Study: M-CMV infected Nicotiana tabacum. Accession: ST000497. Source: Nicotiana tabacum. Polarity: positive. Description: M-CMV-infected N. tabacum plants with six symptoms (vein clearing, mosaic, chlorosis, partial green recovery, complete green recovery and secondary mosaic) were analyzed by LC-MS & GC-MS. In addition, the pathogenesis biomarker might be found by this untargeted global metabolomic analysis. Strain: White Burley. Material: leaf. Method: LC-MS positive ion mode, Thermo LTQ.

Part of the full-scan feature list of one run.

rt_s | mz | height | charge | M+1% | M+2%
288 | 427.5 | 4.8e4 | 1 | 38 | -
288 | 489.1 | 4.6e4 | 1 | 31 | -
288 | 588.4 | 3.0e4 | - | - | -
288 | 354.3 | 3.0e4 | - | - | -
288 | 685.2 | 1.9e4 | - | - | -
288 | 472.3 | 1.8e4 | - | - | -
288 | 623.5 | 1.6e4 | - | - | -
288 | 529.6 | 5.8e4 | 1 | 34 | -
288 | 819.1 | 4.8e4 | - | - | -
288 | 611.5 | 1.6e4 | - | - | -
288 | 732.8 | 1.5e4 | - | - | -
289 | 523.4 | 6.2e4 | - | - | -
289 | 545.5 | 6.2e4 | 1 | 34 | -
289 | 362.5 | 5.2e4 | - | - | -
289 | 469.2 | 3.2e4 | - | - | -
289 | 873.6 | 2.2e4 | - | - | -
289 | 467.9 | 2.0e4 | - | - | -
289 | 594.6 | 1.8e4 | - | - | -
289 | 404.3 | 1.6e4 | - | - | -
289 | 729.8 | 1.6e4 | - | - | -
289 | 771.5 | 1.5e4 | - | - | -
289 | 373.3 | 5.2e4 | - | - | -
289 | 701.4 | 3.8e4 | - | - | -
289 | 929.7 | 2.7e4 | - | - | -
289 | 587.5 | 2.2e4 | - | - | -
289 | 296.2 | 1.8e4 | - | - | -
289 | 496.5 | 1.6e4 | - | - | -
289 | 718.7 | 1.6e4 | - | - | -
289 | 367.4 | 1.4e4 | - | - | -
289 | 672.8 | 8.0e4 | - | - | -
289 | 227.3 | 6.6e4 | - | - | -
289 | 689.2 | 6.4e4 | - | - | -
289 | 522.2 | 4.2e4 | - | - | -
289 | 702.4 | 4.2e4 | 1 | 30 | -
289 | 385.3 | 3.6e4 | - | - | -
289 | 710.3 | 3.6e4 | 1 | 36 | -
289 | 791.5 | 3.5e4 | - | - | -
289 | 321.2 | 3.4e4 | - | - | -
289 | 220.2 | 2.6e4 | - | - | -
289 | 721.0 | 2.4e4 | - | - | -
